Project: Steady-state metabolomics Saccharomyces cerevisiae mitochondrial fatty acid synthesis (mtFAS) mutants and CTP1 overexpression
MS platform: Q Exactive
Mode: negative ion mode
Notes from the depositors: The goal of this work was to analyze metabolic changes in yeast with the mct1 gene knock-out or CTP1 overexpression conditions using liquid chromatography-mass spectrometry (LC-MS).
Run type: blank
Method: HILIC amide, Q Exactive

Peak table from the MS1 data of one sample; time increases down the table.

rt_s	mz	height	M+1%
194	111.057	1.0e6	-
194	242.105	3.6e6	-
194	240.089	3.6e6	-
194	250.085	2.7e6	-
194	211.063	1.9e6	-
194	160.088	1.9e6	-
194	296.126	1.8e6	-
194	265.084	1.7e6	-
194	192.078	1.7e6	-
194	106.037	1.6e6	-
194	232.120	1.3e6	-
194	273.110	1.3e6	-
194	152.083	1.2e6	-
194	206.068	1.2e6	-
194	261.089	1.2e6	-
194	202.062	1.2e6	-
194	198.086	1.1e6	-
194	272.115	1.1e6	-
194	233.104	1.0e6	-
194	153.067	1.0e6	-
194	137.055	1.0e6	-
194	310.106	1.0e6	-
194	297.110	1.0e6	-
194	221.104	9.6e5	-
194	185.066	9.5e5	-
194	331.142	9.4e5	-
194	333.121	9.1e5	-
194	170.036	9.1e5	-
194	287.126	9.0e5	-
195	260.115	1.1e6	-
195	295.131	9.2e5	-
195	148.063	3.1e6	-
196	96.009	2.1e6	-
196	230.105	3.8e6	-
196	236.094	2.1e6	-
196	231.100	1.9e6	-
196	259.095	1.1e6	-
196	277.120	1.1e6	-
196	190.099	1.1e6	-
196	299.126	9.2e5	-
197	141.067	1.1e6	-
197	98.025	1.7e6	-
197	148.088	9.2e5	-
198	91.013	8.9e5	-
199	101.000	1.2e6	-
199	80.002	1.0e6	-
199	131.013	9.0e5	-
199	127.052	1.4e6	-
200	191.094	4.3e6	-
200	214.110	4.2e6	-
200	176.083	4.1e6	-
200	150.031	3.7e6	-
200	170.073	3.7e6	-
200	165.078	3.5e6	-
200	257.116	3.4e6	-
200	166.062	3.2e6	-
200	190.062	3.1e6	-
200	215.094	3.1e6	-
200	147.057	3.0e6	-
200	282.111	3.0e6	-
200	176.094	2.9e6	-
200	230.068	2.8e6	-
200	94.041	2.7e6	-
200	149.036	2.7e6	-
200	232.084	2.6e6	-
200	202.110	2.6e6	-
200	294.111	2.6e6	-
200	241.121	2.5e6	-
200	244.084	2.5e6	-
200	215.058	2.4e6	-
200	187.099	2.3e6	-
200	175.099	2.3e6	-
200	154.041	2.2e6	-
200	270.111	2.1e6	-
200	238.110	2.1e6	-
200	137.047	2.0e6	-
200	281.115	2.0e6	-
200	193.073	1.9e6	-
200	179.094	1.9e6	-
200	149.072	1.9e6	-
200	219.089	1.8e6	-
200	258.099	1.8e6	-
200	209.083	1.8e6	-
200	319.142	1.8e6	-
200	308.126	1.8e6	-
200	201.042	1.7e6	-
200	227.094	1.7e6	-
200	252.089	1.6e6	-
200	207.089	1.6e6	-
200	184.071	1.6e6	-
200	217.109	1.5e6	-
200	133.056	1.5e6	-
200	293.116	1.5e6	-
200	335.137	1.4e6	-
200	279.100	1.4e6	-
200	306.111	1.4e6	-
200	309.121	1.4e6	-
200	211.099	1.4e6	-
200	234.100	1.3e6	-
200	192.089	1.3e6	-
200	225.078	1.3e6	-
200	271.131	1.3e6	-
200	270.100	1.3e6	-
200	229.121	1.3e6	-
200	344.137	1.2e6	-
200	145.041	1.2e6	-
200	137.083	1.2e6	-
200	281.127	1.2e6	-
200	322.142	1.1e6	-
200	234.078	1.1e6	-
200	295.106	1.1e6	-
200	331.142	1.0e6	-
200	320.126	1.0e6	-
200	108.046	1.0e6	-
200	298.142	9.9e5	-
200	90.035	9.6e5	-
200	296.090	9.5e5	-
200	122.025	9.3e5	-
200	213.098	9.2e5	-
200	131.025	9.2e5	-
200	197.066	8.9e5	-
200	106.037	8.9e5	-
200	333.122	8.9e5	-
200	121.056	1.2e6	-
200	143.049	1.1e6	-
201	110.044	2.0e6	-
202	151.099	1.8e6	-
202	163.071	9.9e5	-
202	123.040	9.7e5	-
202	79.030	2.8e6	-
202	151.052	2.5e6	-
202	139.052	1.8e6	-
202	107.062	1.1e6	-
202	86.025	9.9e5	-
202	96.046	9.0e5	-
203	149.055	1.6e6	-
203	134.056	1.3e6	-
203	191.058	3.6e6	-
203	95.062	1.4e6	-
203	310.142	9.6e5	-
203	151.071	9.3e5	-
204	129.034	1.8e6	-
204	121.056	1.2e6	-
204	102.010	2.0e6	-
204	133.016	1.7e6	-
204	106.037	1.5e6	-
204	135.945	1.2e6	-
204	80.002	1.1e6	-
205	121.028	4.2e6	-
205	130.046	3.0e6	-
205	144.044	2.9e6	-
205	124.015	2.3e6	-
205	119.049	2.1e6	-
205	145.016	1.8e6	-
205	185.071	1.5e6	-
205	114.010	1.2e6	-
205	157.016	1.0e6	-
205	142.016	1.3e6	-
205	93.013	1.2e6	-
206	149.083	2.1e6	-
206	123.068	2.0e6	-
206	180.078	1.9e6	-
206	218.068	1.8e6	-
206	93.046	1.8e6	-
206	112.052	1.2e6	-
206	174.087	1.2e6	-
206	137.084	1.2e6	-
206	242.116	1.1e6	-
206	224.069	1.1e6	-
206	184.052	1.0e6	-
206	266.079	1.0e6	-
206	197.066	9.5e5	-
206	236.069	8.9e5	-
206	148.088	8.7e5	-
206	140.047	1.6e6	-
206	145.028	1.0e6	-
206	103.018	1.8e6	-
206	170.036	9.6e5	-
206	136.056	9.3e5	-
206	108.034	8.9e5	-
206	157.060	8.8e5	-
207	106.045	2.9e6	-
207	165.042	1.7e6	-
207	90.035	8.9e5	-
207	202.081	8.7e5	-
207	106.049	1.3e6	-
207	145.041	8.8e5	-
208	229.109	1.2e6	-
208	299.126	1.1e6	-
208	289.095	9.1e5	-
208	190.099	8.8e5	-
208	106.046	1.4e6	-
209	121.056	1.1e6	-
209	94.005	2.4e6	-
209	106.049	9.6e5	-
210	178.099	1.3e6	-
210	106.030	8.8e5	-
210	243.100	4.2e6	-
210	229.084	3.6e6	-
210	278.116	3.2e6	-
